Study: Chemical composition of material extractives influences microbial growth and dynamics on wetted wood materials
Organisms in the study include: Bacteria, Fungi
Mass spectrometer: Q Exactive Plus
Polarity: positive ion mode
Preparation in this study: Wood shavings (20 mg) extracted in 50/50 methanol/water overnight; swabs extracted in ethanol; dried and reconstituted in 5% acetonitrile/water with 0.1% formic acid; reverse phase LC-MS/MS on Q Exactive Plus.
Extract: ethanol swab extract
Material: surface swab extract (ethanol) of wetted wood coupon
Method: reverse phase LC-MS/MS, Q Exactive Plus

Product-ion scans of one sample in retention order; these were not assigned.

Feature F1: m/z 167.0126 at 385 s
# + <15%
73.0647, 105.9629, 124.9564, 149.0237, 111.0204, 142.9671, 126.9721, 149.0443, 59.0493, 125.9861, 107.0854, 85.9453, 121.1011, 105.0333, 125.9641, 113.9401, 108.9612, 103.9553
# +++ >50%
84.9596

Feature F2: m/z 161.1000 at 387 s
# + <15%
114.9563, 115.9637, 72.9369, 125.9861, 114.9654, 136.0423, 116.9718, 101.0596, 56.9423, 141.9587, 74.0418, 117.0703, 126.9677, 119.0314, 105.0699, 134.0680
# ++ 15-50%
99.9690, 75.0260, 98.9612, 92.0524, 117.9797, 97.9687
# +++ >50%
84.9596, 113.9636, 118.0317, 133.0646

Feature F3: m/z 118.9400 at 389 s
# + <15%
72.9372, 56.9424, 77.0228, 102.0130, 118.9428, 115.9639, 76.0255, 74.9527, 90.9476
# ++ 15-50%
75.0260
# +++ >50%
91.0542

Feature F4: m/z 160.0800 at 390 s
# + <15%
75.0260, 72.9371, 141.9586, 92.0525, 133.0647, 56.9424, 127.9793, 136.0424, 74.0419
# ++ 15-50%
97.9687, 118.0318
# +++ >50%
113.9636

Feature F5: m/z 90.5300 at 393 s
# + <15%
61.0073, 70.0125, 79.0175
# ++ 15-50%
72.9371, 65.0387, 72.0807
# +++ >50%
56.9650

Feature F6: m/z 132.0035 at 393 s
# + <15%
87.0441, 115.9638, 105.0697, 90.9475, 88.0039, 96.9376
# ++ 15-50%
75.0260, 73.0647
# +++ >50%
72.9370, 113.9635

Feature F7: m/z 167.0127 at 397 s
# + <15%
73.0648, 149.0233, 149.0449, 142.9671, 111.0206, 108.9612, 126.9720, 125.9859, 124.9563, 59.0493, 107.0856, 105.0336, 121.1012, 113.9405, 85.9453
# ++ 15-50%
105.9629
# +++ >50%
84.9596

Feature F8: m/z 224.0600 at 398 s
# + <15%
150.0265, 177.0546, 141.9585, 137.9639, 113.9635, 69.0336, 73.0648, 182.9616, 126.0183, 129.1382, 97.9690
# +++ >50%
149.0232

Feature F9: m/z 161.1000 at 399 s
# + <15%
114.9667, 97.9687, 114.9567, 101.0597, 136.0424, 117.0699, 125.9862, 72.9371, 115.9639, 74.0419, 143.0853, 116.9720, 56.9424, 105.0700, 119.0311
# ++ 15-50%
75.0260, 99.9691, 92.0526, 98.9613, 117.9795
# +++ >50%
84.9596, 113.9636, 133.0646, 118.0318

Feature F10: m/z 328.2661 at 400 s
# + <15%
286.2186, 93.0365, 117.0729, 172.2091, 89.0412
# +++ >50%
98.9840, 75.0260

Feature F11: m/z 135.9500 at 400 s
# + <15%
72.9370, 74.0680, 118.0318, 74.9528, 56.9424, 90.9475, 118.9427, 55.9345, 75.0258, 92.0526, 117.0908
# ++ 15-50%
89.0595
# +++ >50%
73.0647

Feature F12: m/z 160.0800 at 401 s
# + <15%
92.0525, 141.9585, 133.0647, 56.9424, 127.9791, 136.0424, 74.0419, 128.9509, 96.9609
# ++ 15-50%
118.0317, 97.9686, 75.0260, 72.9370
# +++ >50%
113.9635

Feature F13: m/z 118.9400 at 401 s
# + <15%
75.0260, 77.0228, 56.9423, 72.9368, 115.9639, 102.0127, 76.0254, 118.9427, 58.0651
# +++ >50%
91.0541

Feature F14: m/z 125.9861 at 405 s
# + <15%
109.0285, 85.9453, 84.9375, 67.0543, 83.0490, 107.9504, 107.0857, 99.0034, 85.0646, 108.9614, 72.9370, 111.0204, 78.9969, 56.9649, 71.9291, 71.0492, 69.0698
# ++ 15-50%
81.0698, 67.9349, 80.9926, 79.0541, 109.1013, 81.0334, 109.0647
# +++ >50%
84.9596, 89.9399

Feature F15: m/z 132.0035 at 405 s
# + <15%
90.9477, 105.0698, 117.9595, 78.9987, 89.0018, 87.0438, 79.9963, 88.0038, 93.0366, 91.0540
# ++ 15-50%
75.0260, 115.9639, 73.0648
# +++ >50%
72.9370, 113.9635

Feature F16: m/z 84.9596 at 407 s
# + <15%
53.0421
# ++ 15-50%
67.0541, 57.0336
# +++ >50%
84.9595, 56.9648

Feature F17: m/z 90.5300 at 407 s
# + <15%
70.0124, 72.0807, 61.0074, 70.9803
# ++ 15-50%
72.9370, 65.0387
# +++ >50%
56.9650

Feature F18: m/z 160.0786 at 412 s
# + <15%
141.9584, 133.0645, 56.9425, 136.0423, 127.9795, 74.0419, 55.9345
# ++ 15-50%
118.0317, 97.9686, 75.0260, 92.0525, 72.9370
# +++ >50%
113.9635

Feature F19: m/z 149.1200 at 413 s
# + <15%
104.0085, 84.9596, 122.0192, 105.0334, 112.9555, 131.0493, 113.9403, 74.0679, 80.9924, 71.9290, 87.0438, 93.0332, 65.0384, 72.9369, 131.9509, 107.9502, 105.9627, 122.0319, 113.9638
# ++ 15-50%
121.0283, 130.9663, 132.0034, 89.9397
# +++ >50%
73.0647, 59.0493

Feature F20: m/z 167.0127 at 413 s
# + <15%
105.9629, 149.0235, 111.0205, 142.9669, 124.9565, 125.9862, 59.0493, 149.0447, 126.9716, 107.0856, 108.9613, 85.9452, 105.0335
# ++ 15-50%
73.0647
# +++ >50%
84.9596

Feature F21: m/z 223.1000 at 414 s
# + <15%
177.0544, 69.0335, 126.0184, 150.0266, 179.0338, 207.0281, 137.9640
# +++ >50%
149.0232

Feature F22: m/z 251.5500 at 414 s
# + <15%
121.0604, 152.0468, 165.0203, 105.0336, 101.0595, 209.0117, 162.1030, 177.0551, 140.0417, 170.9960, 123.0441, 183.0309, 177.0913, 98.9842, 118.0317, 149.1541, 102.9938, 150.0280, 200.9512, 227.0241, 147.0436, 73.0280
# ++ 15-50%
194.9409, 110.9751, 98.9750, 163.0756, 59.0492, 174.0255
# +++ >50%
120.0569, 149.0232, 139.0386

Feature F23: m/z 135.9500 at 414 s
# + <15%
118.0318, 74.0679, 72.9372, 74.9526, 75.0260, 56.9423, 90.9475, 92.0526
# ++ 15-50%
89.0595
# +++ >50%
73.0647

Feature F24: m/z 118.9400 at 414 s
# + <15%
77.0229, 115.9639, 76.0254, 102.0128, 118.9427, 72.9369, 56.9649, 88.0042, 56.9423, 92.0575
# ++ 15-50%
75.0260
# +++ >50%
91.0541

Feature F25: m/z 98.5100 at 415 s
# + <15%
77.9985, 88.0040, 87.0038, 90.9474, 78.9984, 60.9864, 68.9935, 70.9804
# ++ 15-50%
70.0125, 61.0074, 72.9370, 71.0490, 79.0177, 79.0541
# +++ >50%
56.9650, 81.0698

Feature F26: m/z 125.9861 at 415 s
# + <15%
79.0540, 109.0282, 67.0541, 81.0333, 99.0031, 109.0646, 84.9374, 107.9503, 56.9648, 108.9612, 78.9967, 111.0205, 69.0334, 83.0489, 71.9292, 107.0853, 85.0645, 60.9864, 71.0491
# ++ 15-50%
81.0698, 67.9348, 109.1010, 80.9925, 85.9454
# +++ >50%
84.9595, 89.9397

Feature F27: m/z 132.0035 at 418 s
# + <15%
88.0041, 87.0440, 78.9989, 90.9475, 117.9593, 89.0017, 105.0697, 79.9964
# ++ 15-50%
75.0261, 115.9639, 73.0647
# +++ >50%
72.9370, 113.9635

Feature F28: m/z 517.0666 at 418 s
# + <15%
265.9869, 277.9870, 316.0028, 345.0005, 264.9797
# +++ >50%
343.9973

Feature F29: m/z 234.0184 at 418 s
# + <15%
199.0968, 100.1119, 189.0212, 83.0490, 207.0320, 218.1106, 163.0050
# ++ 15-50%
155.0699, 111.0439
# +++ >50%
217.1068, 173.0805

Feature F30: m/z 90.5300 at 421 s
# + <15%
61.0075, 72.0807, 79.0176, 70.9804
# ++ 15-50%
72.9371, 65.0386, 70.0126
# +++ >50%
56.9650

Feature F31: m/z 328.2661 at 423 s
# + <15%
286.2197, 304.2310, 218.8670, 117.0732, 93.0363, 281.7210, 222.2415, 291.7566, 189.8071
# +++ >50%
98.9840, 75.0260

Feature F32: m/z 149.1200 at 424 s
# + <15%
104.0085, 122.0190, 105.0333, 84.9596, 113.9401, 112.9556, 65.0385, 113.9634, 87.0440, 72.9370, 71.9290, 93.0332, 131.9505, 80.9926, 74.0679, 131.0491, 105.9626
# ++ 15-50%
59.0493, 121.0283, 132.0034, 130.9663, 89.9398
# +++ >50%
73.0647

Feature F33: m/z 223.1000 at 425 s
# + <15%
177.0544, 207.0286, 179.0336, 196.0600, 99.0440, 178.0485, 150.0266, 151.0385, 206.0442, 98.0235, 123.0438, 182.0083, 137.9639
# ++ 15-50%
69.0335, 126.0183
# +++ >50%
149.0231

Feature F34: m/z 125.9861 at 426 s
# + <15%
109.0283, 84.9375, 67.0542, 83.0490, 81.0336, 111.0206, 85.0646, 56.9650, 107.9504, 107.0854, 55.0543, 69.0335, 99.0031, 97.0654, 71.0491, 71.9293, 69.0699, 99.0802, 73.0120, 72.9371
# ++ 15-50%
89.9398, 67.9349, 79.0542, 109.1012, 85.9453, 109.0646, 80.9926, 108.9612
# +++ >50%
84.9596, 81.0699

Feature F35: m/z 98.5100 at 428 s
# + <15%
79.0541, 71.0491, 77.9986, 90.9477, 78.9985, 87.0040, 70.9803
# ++ 15-50%
70.0126, 72.9370, 61.0074, 79.0177, 88.0042
# +++ >50%
56.9650, 81.0698

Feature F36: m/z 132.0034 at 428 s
# + <15%
88.0041, 73.0647, 117.9596, 78.9989, 105.0693, 90.9476, 87.0438, 79.9964
# ++ 15-50%
75.0260, 115.9638
# +++ >50%
72.9370, 113.9635

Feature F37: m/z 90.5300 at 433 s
# + <15%
70.0125, 72.0806, 61.0075, 79.0178
# ++ 15-50%
72.9371, 65.0387
# +++ >50%
56.9650

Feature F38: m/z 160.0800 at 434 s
# + <15%
72.9371, 141.9585, 133.0646, 56.9424, 136.0423, 74.0420, 127.9790, 55.9345, 128.9505, 117.9346
# ++ 15-50%
75.0260, 92.0525, 97.9687
# +++ >50%
113.9635, 118.0317

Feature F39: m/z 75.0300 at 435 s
# ++ 15-50%
62.9899, 57.0338
# +++ >50%
75.0261, 56.9651

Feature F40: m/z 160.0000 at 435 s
# + <15%
141.9585, 136.0424, 133.0648, 56.9425, 96.9609, 128.9507, 74.0420, 55.9346, 127.9793, 117.9345
# ++ 15-50%
75.0260, 92.0525, 97.9687, 72.9371
# +++ >50%
113.9636, 118.0317
